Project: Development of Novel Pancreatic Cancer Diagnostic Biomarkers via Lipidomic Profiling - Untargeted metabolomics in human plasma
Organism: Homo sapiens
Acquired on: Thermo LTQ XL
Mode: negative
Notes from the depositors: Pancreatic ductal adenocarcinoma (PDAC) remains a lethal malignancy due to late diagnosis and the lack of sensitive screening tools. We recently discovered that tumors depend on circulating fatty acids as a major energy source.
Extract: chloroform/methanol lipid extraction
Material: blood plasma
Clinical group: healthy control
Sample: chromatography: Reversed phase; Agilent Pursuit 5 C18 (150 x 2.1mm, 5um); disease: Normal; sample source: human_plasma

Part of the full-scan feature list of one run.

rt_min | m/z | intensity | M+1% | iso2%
0.47 | 91.004 | 2.6e5 | - | -
0.82 | 162.982 | 6.4e4 | - | -
0.90 | 91.004 | 3.0e5 | - | -
1.06 | 160.842 | 7.6e5 | - | -
1.06 | 162.839 | 7.2e5 | - | -
1.06 | 197.807 | 3.7e5 | - | -
1.06 | 195.810 | 2.7e5 | - | -
1.06 | 199.804 | 1.7e5 | - | -
1.10 | 94.925 | 1.3e6 | - | -
1.10 | 150.886 | 1.2e6 | - | -
1.10 | 152.883 | 1.1e6 | - | -
1.10 | 92.928 | 9.7e5 | - | -
1.10 | 268.800 | 9.2e5 | - | -
1.10 | 210.842 | 6.9e5 | - | -
1.10 | 266.803 | 6.1e5 | - | -
1.10 | 270.797 | 5.8e5 | - | -
1.10 | 208.845 | 5.6e5 | - | -
1.10 | 154.880 | 3.9e5 | - | -
1.10 | 96.922 | 2.4e5 | - | -
1.11 | 215.032 | 1.9e6 | - | -
1.11 | 217.029 | 6.4e5 | - | -
1.13 | 187.006 | 7.4e5 | - | -
1.13 | 160.915 | 3.8e5 | - | -
1.13 | 220.870 | 3.2e5 | - | -
1.14 | 162.912 | 2.4e5 | - | -
1.14 | 157.055 | 9.9e5 | - | -
1.14 | 218.873 | 2.9e5 | - | -
1.15 | 251.107 | 1.9e6 | - | -
1.15 | 228.902 | 3.2e5 | - | -
1.18 | 102.957 | 1.8e6 | - | -
1.18 | 104.954 | 5.9e5 | - | -
1.19 | 179.056 | 1.1e6 | - | -
1.19 | 89.024 | 5.0e5 | - | -
1.20 | 225.061 | 9.7e5 | - | -
1.20 | 209.066 | 3.0e5 | - | -
1.21 | 269.087 | 6.2e5 | - | -
1.23 | 287.084 | 4.6e5 | - | -
1.24 | 170.944 | 4.0e5 | - | -
1.25 | 112.985 | 2.9e6 | - | -
1.25 | 180.972 | 5.4e5 | - | -
1.25 | 238.931 | 4.4e5 | - | -
1.25 | 248.959 | 3.9e5 | - | -
1.30 | 146.983 | 5.0e5 | - | -
1.30 | 201.037 | 2.5e5 | - | -
1.32 | 187.041 | 4.1e5 | - | -
1.34 | 167.021 | 4.6e5 | - | -
1.35 | 150.886 | 2.9e5 | - | -
1.35 | 268.800 | 2.1e5 | - | -
1.35 | 208.845 | 1.5e5 | - | -
1.35 | 266.803 | 1.3e5 | - | -
1.35 | 270.797 | 1.3e5 | - | -
1.40 | 160.842 | 9.8e5 | - | -
1.40 | 129.055 | 3.4e5 | - | -
1.41 | 152.883 | 3.0e5 | - | -
1.41 | 210.841 | 1.8e5 | - | -
1.46 | 162.839 | 9.0e5 | - | -
1.46 | 164.836 | 3.0e5 | - | -
1.47 | 423.183 | 1.4e5 | - | -
1.59 | 137.024 | 2.2e5 | - | -
1.62 | 197.807 | 4.4e5 | - | -
1.62 | 199.804 | 2.1e5 | - | -
1.65 | 195.810 | 3.3e5 | - | -
1.77 | 410.220 | 1.9e6 | 22 | 31
1.77 | 420.249 | 1.6e6 | 24 | -
1.78 | 374.244 | 2.2e5 | - | -
1.84 | 239.092 | 1.5e5 | - | -
1.89 | 268.800 | 8.3e4 | - | -
1.92 | 210.842 | 8.7e4 | - | -
1.93 | 154.898 | 7.8e4 | - | -
1.99 | 233.860 | 8.3e4 | - | -
2.00 | 164.927 | 1.0e5 | - | -
2.12 | 293.175 | 2.7e5 | - | -
2.12 | 191.107 | 2.1e5 | - | -
2.13 | 219.844 | 1.1e5 | - | -
2.13 | 164.927 | 1.0e5 | - | -
2.16 | 164.908 | 1.1e5 | - | -
2.16 | 164.836 | 8.0e4 | - | -
2.22 | 91.004 | 3.8e5 | - | -
2.22 | 212.978 | 3.6e5 | - | -
2.22 | 257.818 | 1.3e5 | - | -
2.22 | 426.214 | 1.3e5 | - | -
2.22 | 255.821 | 1.2e5 | - | -
2.22 | 343.993 | 1.1e5 | - | -
2.22 | 221.842 | 9.4e4 | - | -
2.26 | 390.238 | 1.4e5 | - | -
2.28 | 89.024 | 7.5e4 | - | -
2.29 | 104.954 | 1.7e5 | - | -
2.39 | 228.902 | 1.2e5 | - | -
2.39 | 230.899 | 6.9e4 | - | -
2.52 | 91.004 | 2.8e5 | - | -
2.52 | 170.944 | 1.7e5 | - | -
2.52 | 267.123 | 1.1e5 | - | -
2.52 | 232.914 | 6.5e4 | - | -
2.62 | 240.927 | 4.6e4 | - | -
2.71 | 265.147 | 1.0e5 | - | -
2.74 | 168.989 | 1.8e5 | - | -
2.75 | 174.956 | 1.8e5 | - | -
2.75 | 233.154 | 1.2e5 | - | -
2.75 | 162.982 | 7.6e4 | - | -
2.75 | 154.974 | 6.9e4 | - | -
2.83 | 89.024 | 4.9e4 | - | -
2.83 | 277.143 | 4.7e4 | - | -
2.91 | 239.164 | 6.1e4 | - | -
2.91 | 343.993 | 4.8e4 | - | -
2.92 | 238.931 | 1.7e5 | - | -
2.93 | 306.918 | 8.4e4 | - | -
2.93 | 242.943 | 7.7e4 | - | -
2.93 | 240.928 | 5.8e4 | - | -
2.97 | 321.173 | 6.8e4 | - | -
2.97 | 311.167 | 6.2e4 | - | -
2.99 | 240.927 | 4.2e4 | - | -
3.16 | 427.271 | 8.2e5 | 23 | 32
3.16 | 459.282 | 3.0e5 | 25 | -
3.16 | 449.253 | 1.9e5 | - | -
3.17 | 391.295 | 4.3e6 | 26 | 3
3.24 | 325.183 | 7.9e4 | - | -
3.25 | 293.178 | 1.1e5 | - | -
3.25 | 241.180 | 5.5e4 | - | -
3.28 | 250.144 | 6.5e5 | 15 | -
3.32 | 154.974 | 4.7e4 | - | -
3.33 | 170.944 | 8.7e4 | - | -
3.33 | 242.943 | 6.1e4 | - | -
3.38 | 306.918 | 8.3e4 | - | -
3.39 | 112.985 | 1.1e6 | - | -
3.40 | 323.170 | 3.1e5 | - | -
3.40 | 248.959 | 2.9e5 | - | -
3.40 | 180.972 | 2.8e5 | - | -
3.40 | 313.141 | 2.1e5 | - | -
3.40 | 316.947 | 1.4e5 | - | -
3.40 | 315.138 | 7.9e4 | - | -
3.40 | 277.165 | 7.0e4 | - | -
3.40 | 240.928 | 4.4e4 | - | -
3.44 | 339.198 | 7.5e4 | - | -
3.46 | 297.242 | 4.1e4 | - | -
3.47 | 321.210 | 5.0e4 | - | -
3.55 | 485.280 | 5.2e4 | - | -
3.59 | 512.297 | 1.8e5 | 22 | -
3.60 | 586.312 | 6.7e4 | - | -
3.62 | 562.312 | 4.9e4 | - | -
3.67 | 321.209 | 3.3e4 | - | -
3.71 | 473.281 | 6.3e5 | 29 | -
3.72 | 538.313 | 3.2e5 | 26 | -
3.72 | 378.240 | 8.5e4 | - | -
3.74 | 157.011 | 4.3e4 | - | -
3.80 | 249.148 | 9.6e4 | - | -
3.83 | 612.328 | 1.8e5 | 32 | -
3.83 | 349.240 | 1.3e5 | - | -
3.85 | 524.276 | 2.7e5 | 26 | -
3.85 | 526.312 | 6.5e4 | - | -
3.86 | 588.328 | 2.6e5 | 34 | -
3.87 | 500.276 | 1.6e5 | - | -
3.89 | 295.226 | 7.8e4 | - | -
3.90 | 564.328 | 1.6e6 | 30 | 5
3.90 | 218.971 | 3.3e4 | - | -
3.91 | 476.276 | 4.3e5 | 23 | -
3.91 | 554.300 | 9.3e4 | - | -
3.91 | 632.315 | 6.9e4 | - | -
3.96 | 346.176 | 5.3e4 | - | -
3.96 | 157.011 | 4.2e4 | - | -
3.97 | 608.316 | 8.3e4 | - | -
3.98 | 379.233 | 8.3e4 | - | -
4.02 | 248.959 | 1.0e5 | - | -
4.02 | 316.947 | 4.0e4 | - | -
4.02 | 102.957 | 3.7e4 | - | -
4.04 | 590.344 | 7.0e4 | - | -
4.06 | 271.227 | 4.1e4 | - | -
4.10 | 540.328 | 4.1e6 | 28 | 5
4.10 | 480.307 | 6.2e4 | - | -
4.10 | 102.976 | 5.7e4 | - | -
4.10 | 128.975 | 3.8e4 | - | -
4.10 | 110.984 | 3.3e4 | - | -
4.11 | 452.277 | 2.7e5 | 21 | -
4.11 | 530.299 | 1.4e5 | 27 | 28
4.12 | 154.974 | 7.4e4 | - | -
4.12 | 91.004 | 5.6e4 | - | -
4.14 | 218.971 | 4.3e4 | - | -
4.15 | 339.231 | 6.4e5 | 24 | -
4.18 | 297.242 | 1.2e5 | - | -
4.19 | 566.343 | 1.1e6 | 30 | 6
4.19 | 556.315 | 6.7e4 | - | -
4.21 | 478.292 | 1.6e5 | 25 | -
4.21 | 634.330 | 6.8e4 | - | -
4.22 | 301.216 | 7.4e4 | - | -
4.23 | 157.011 | 4.2e4 | - | -
4.24 | 271.227 | 4.7e5 | 15 | -
4.25 | 339.214 | 1.1e5 | - | -
4.26 | 277.216 | 6.0e4 | - | -
4.30 | 436.281 | 1.2e5 | - | -
4.30 | 524.333 | 1.1e5 | - | -
4.30 | 465.339 | 1.0e5 | - | -
4.33 | 554.344 | 1.1e5 | - | -
4.33 | 297.242 | 3.1e4 | - | -
4.33 | 170.944 | 2.6e4 | - | -
4.37 | 102.957 | 8.9e4 | - | -
4.37 | 384.934 | 5.3e4 | - | -
4.37 | 238.931 | 5.2e4 | - | -
4.37 | 306.918 | 3.4e4 | - | -
4.39 | 479.354 | 1.2e5 | - | -
4.39 | 526.349 | 9.2e4 | - | -
4.41 | 735.578 | 6.1e4 | - | -
4.42 | 327.232 | 1.1e6 | 24 | -
4.42 | 395.218 | 1.7e5 | - | -
4.42 | 745.607 | 8.8e4 | 49 | -
4.42 | 509.328 | 6.8e4 | - | -
4.42 | 363.208 | 5.9e4 | - | -
4.42 | 463.205 | 4.4e4 | - | -
4.49 | 343.993 | 5.2e4 | - | -
4.50 | 248.959 | 2.7e5 | - | -
4.50 | 180.972 | 2.3e5 | - | -
4.50 | 303.232 | 2.0e5 | - | -
4.50 | 316.946 | 1.3e5 | - | -
4.51 | 465.302 | 1.4e6 | 29 | -
4.51 | 112.985 | 8.9e5 | - | -
4.51 | 349.261 | 3.4e5 | - | -
4.52 | 359.290 | 2.5e5 | - | -
4.52 | 396.216 | 1.8e5 | - | -
4.52 | 493.370 | 1.5e5 | - | -
4.52 | 669.575 | 9.5e4 | - | -
4.54 | 299.258 | 1.7e5 | - | -
4.54 | 445.330 | 1.4e5 | - | -
4.55 | 279.232 | 6.3e5 | 20 | -
4.55 | 363.208 | 2.8e5 | - | -
4.55 | 389.207 | 1.8e5 | - | -
4.56 | 480.307 | 4.6e5 | 24 | -
4.57 | 568.359 | 9.6e5 | 28 | 4
4.57 | 329.247 | 1.7e5 | - | -
4.60 | 558.331 | 5.4e4 | - | -
4.65 | 479.318 | 5.6e4 | - | -
4.66 | 157.011 | 3.6e4 | - | -
4.67 | 102.957 | 6.3e4 | - | -
4.67 | 507.385 | 2.9e4 | - | -
4.67 | 162.982 | 2.2e4 | - | -
4.70 | 238.931 | 4.8e4 | - | -
4.74 | 299.258 | 1.4e5 | - | -
4.76 | 464.312 | 9.7e4 | - | -
4.76 | 580.336 | 5.9e4 | - | -
4.77 | 297.242 | 5.3e4 | - | -
4.77 | 293.174 | 4.0e4 | - | -
4.78 | 112.985 | 1.5e6 | - | -
4.78 | 248.959 | 5.5e5 | - | -
4.78 | 316.947 | 3.2e5 | - | -
4.78 | 493.334 | 1.9e5 | 30 | -
4.78 | 384.934 | 1.3e5 | - | -
4.78 | 255.232 | 9.9e4 | - | -
4.78 | 365.207 | 9.3e4 | - | -
4.78 | 507.349 | 7.0e4 | - | -
4.78 | 521.401 | 6.1e4 | - | -
4.78 | 452.921 | 5.1e4 | - | -
4.79 | 327.289 | 5.9e4 | - | -
4.79 | 174.956 | 4.4e4 | - | -
4.85 | 180.973 | 4.6e5 | - | -
4.86 | 281.247 | 4.1e5 | 20 | -
4.86 | 327.252 | 7.0e4 | - | -
4.86 | 365.224 | 6.6e4 | - | -
4.86 | 187.006 | 4.5e4 | - | -
4.87 | 391.223 | 7.4e4 | - | -
4.87 | 449.361 | 3.6e4 | - | -
4.88 | 297.242 | 5.9e4 | - | -
4.89 | 344.279 | 9.6e4 | - | -
4.90 | 334.250 | 1.3e5 | - | -
4.90 | 393.276 | 9.3e4 | - | -
4.92 | 394.271 | 4.6e4 | - | -
4.93 | 157.011 | 3.4e4 | - | -
4.97 | 238.931 | 5.4e4 | - | -
4.97 | 306.918 | 4.5e4 | - | -
5.00 | 377.292 | 3.1e5 | 22 | 34
5.00 | 387.321 | 1.7e5 | - | -
5.02 | 299.233 | 6.5e4 | - | -
5.02 | 346.175 | 1.5e6 | 18 | -
5.02 | 564.341 | 9.3e5 | 34 | 7
5.02 | 102.957 | 8.1e4 | - | -
5.04 | 857.513 | 9.0e4 | 50 | -
5.08 | 833.514 | 9.8e4 | 47 | -
5.11 | 162.982 | 3.9e4 | - | -
5.11 | 409.309 | 3.9e4 | - | -
5.11 | 883.530 | 2.8e4 | - | -
5.11 | 115.179 | 2.2e4 | - | -
5.13 | 859.529 | 3.7e4 | - | -
5.18 | 306.918 | 2.4e4 | - | -
5.21 | 430.352 | 2.8e4 | - | -
5.26 | 491.339 | 1.2e5 | 34 | -
5.28 | 129.975 | 3.5e4 | - | -
5.28 | 154.974 | 3.2e4 | - | -
5.33 | 283.263 | 1.2e5 | - | -
5.33 | 393.238 | 6.6e4 | - | -
5.34 | 835.529 | 7.6e4 | 46 | -
5.34 | 370.277 | 6.3e4 | - | -
5.35 | 909.545 | 3.9e4 | - | -
5.36 | 367.239 | 9.7e4 | - | -
5.37 | 353.304 | 4.3e4 | - | -
5.39 | 343.993 | 9.6e4 | - | -
5.39 | 457.236 | 4.7e4 | - | -
5.39 | 282.969 | 3.6e4 | - | -
5.40 | 885.544 | 3.7e5 | 56 | 17
5.44 | 192.972 | 3.5e4 | - | -
5.44 | 218.971 | 3.5e4 | - | -
5.45 | 861.546 | 1.5e5 | 51 | -
5.46 | 293.174 | 6.6e4 | - | -
5.46 | 139.007 | 6.3e4 | - | -
5.46 | 129.055 | 2.6e4 | - | -
5.50 | 605.403 | 1.0e5 | 35 | -
5.50 | 187.006 | 5.0e4 | - | -
5.50 | 157.011 | 4.3e4 | - | -
5.54 | 327.263 | 1.1e5 | - | -
5.54 | 118.992 | 2.3e4 | - | -
5.61 | 888.565 | 2.1e4 | - | -
5.63 | 637.429 | 4.2e4 | - | -
5.70 | 102.957 | 5.5e4 | - | -
5.70 | 129.975 | 2.0e4 | - | -
5.70 | 104.954 | 1.8e4 | - | -
5.83 | 863.561 | 2.8e4 | 46 | -
5.84 | 104.954 | 1.9e4 | - | -
5.92 | 170.944 | 2.0e4 | - | -
5.96 | 452.921 | 2.3e4 | - | -
5.97 | 112.985 | 7.2e5 | - | -
5.97 | 248.959 | 2.7e5 | - | -
5.97 | 180.972 | 1.8e5 | - | -
5.97 | 316.946 | 1.5e5 | - | -
5.97 | 384.933 | 6.1e4 | - | -
5.97 | 729.611 | 4.6e4 | 45 | -
5.97 | 238.931 | 4.4e4 | - | -
5.97 | 306.918 | 3.3e4 | - | -
6.05 | 787.517 | 2.0e4 | - | -
6.06 | 719.530 | 1.2e5 | 41 | -
6.10 | 653.581 | 3.3e4 | 43 | -
6.18 | 745.546 | 1.5e5 | 43 | 10
6.20 | 813.534 | 2.1e4 | - | -
6.20 | 128.975 | 1.1e4 | - | -
6.21 | 172.966 | 1.0e4 | - | -
6.22 | 113.989 | 1.3e4 | - | -
6.28 | 824.539 | 1.1e4 | - | -
6.31 | 316.946 | 7.8e4 | - | -
6.31 | 306.918 | 1.2e4 | - | -
6.32 | 384.933 | 2.5e4 | - | -
6.32 | 238.931 | 1.7e4 | - | -
6.34 | 129.975 | 9.5e3 | - | -
6.41 | 733.546 | 5.7e4 | 43 | -
6.41 | 774.524 | 2.2e4 | - | -
6.49 | 744.559 | 2.2e4 | - | -
6.51 | 800.540 | 4.0e4 | 49 | -
6.55 | 850.556 | 1.2e4 | - | -
6.58 | 824.539 | 6.7e4 | 46 | -
6.60 | 218.971 | 2.0e4 | - | -
6.60 | 172.966 | 1.5e4 | - | -
6.62 | 154.974 | 6.2e4 | - | -
6.62 | 128.975 | 1.7e4 | - | -
6.65 | 110.984 | 3.2e4 | - | -
6.66 | 826.555 | 5.3e4 | 56 | -
6.72 | 815.548 | 1.0e4 | - | -
6.77 | 747.562 | 2.1e5 | 43 | 11
6.77 | 91.004 | 9.4e3 | - | -
6.77 | 737.532 | 9.2e3 | - | -
6.86 | 850.556 | 6.4e4 | 51 | 15
6.88 | 102.975 | 4.2e4 | - | -
6.91 | 513.348 | 2.1e4 | - | -
6.91 | 539.347 | 1.5e4 | - | -
6.92 | 172.966 | 9.2e3 | - | -
6.92 | 218.971 | 8.9e3 | - | -
6.94 | 773.577 | 1.5e4 | - | -
6.94 | 776.540 | 9.2e3 | - | -
6.97 | 582.507 | 2.3e4 | 32 | -
7.02 | 826.555 | 8.1e4 | 48 | 14
7.20 | 802.555 | 1.0e5 | 48 | 13
7.20 | 115.137 | 6.7e3 | - | -
7.21 | 250.144 | 2.1e4 | - | -
7.31 | 828.571 | 5.9e4 | - | -
7.31 | 830.578 | 7.2e3 | - | -
7.35 | 248.959 | 1.2e4 | - | -
7.38 | 218.971 | 2.0e4 | - | -
7.40 | 172.966 | 1.8e4 | - | -
7.40 | 192.972 | 1.7e4 | - | -
7.41 | 102.976 | 2.7e4 | - | -
7.46 | 722.509 | 1.6e5 | 41 | -
7.48 | 112.985 | 2.6e6 | - | -
7.48 | 140.994 | 1.9e5 | - | -
7.48 | 495.322 | 1.1e5 | 26 | -
7.48 | 469.323 | 9.9e4 | - | -
7.49 | 829.574 | 3.3e4 | - | -
7.53 | 112.985 | 4.6e6 | 2 | 1
7.53 | 154.974 | 2.3e5 | - | -
7.53 | 748.524 | 1.9e5 | 46 | -
7.53 | 157.011 | 1.0e5 | - | -
7.53 | 581.523 | 7.5e4 | - | -
7.53 | 129.975 | 7.3e4 | - | -
7.53 | 128.974 | 7.1e4 | - | -
7.53 | 139.007 | 4.1e4 | - | -
7.54 | 180.972 | 1.4e5 | - | -
7.54 | 110.984 | 6.3e4 | - | -
7.54 | 698.510 | 4.1e4 | - | -
7.54 | 343.993 | 3.6e4 | - | -
7.55 | 248.959 | 7.6e4 | - | -
7.61 | 218.971 | 1.7e4 | - | -
7.62 | 786.562 | 1.5e4 | - | -
7.65 | 812.576 | 1.9e4 | - | -
7.68 | 816.571 | 1.3e4 | - | -
7.69 | 775.592 | 6.5e4 | 49 | -
7.69 | 838.591 | 1.0e4 | - | -
7.76 | 778.556 | 1.9e4 | 53 | -
7.77 | 878.587 | 2.6e4 | 49 | -
7.88 | 804.572 | 9.9e4 | 48 | 13
